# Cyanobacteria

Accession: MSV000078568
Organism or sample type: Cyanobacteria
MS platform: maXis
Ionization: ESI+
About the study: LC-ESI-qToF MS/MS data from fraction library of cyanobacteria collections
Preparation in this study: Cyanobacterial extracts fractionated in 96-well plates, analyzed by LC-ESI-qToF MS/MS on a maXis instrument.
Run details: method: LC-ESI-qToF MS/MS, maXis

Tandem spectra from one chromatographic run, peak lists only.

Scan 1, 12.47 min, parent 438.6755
high (25–60 %): 133.1392	334.3036	315.2107	435.7091	123.1183	195.7943	372.3087	227.2537	432.4293
top (> 60 %): 371.2870

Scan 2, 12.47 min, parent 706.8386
mid (5–25 %): 363.3740	446.4995	439.3578
high (25–60 %): 620.7076	551.5209	663.6829	632.7420	664.6880
top (> 60 %): 619.7045	495.4367

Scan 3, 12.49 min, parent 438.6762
top (> 60 %): 324.0883	172.1797	372.3087	436.4968	362.3797	371.2919

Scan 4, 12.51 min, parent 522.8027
low (≤ 5 %): 300.3105	520.7794	300.3451	301.3358	145.0556	299.2664	184.9654	249.2580
mid (5–25 %): 299.3143
top (> 60 %): 522.8056

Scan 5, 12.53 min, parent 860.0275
mid (5–25 %): 584.4893	860.0222	327.3517	123.0446	473.5133	857.9991	323.1620	757.8599
top (> 60 %): 583.4835	609.5047
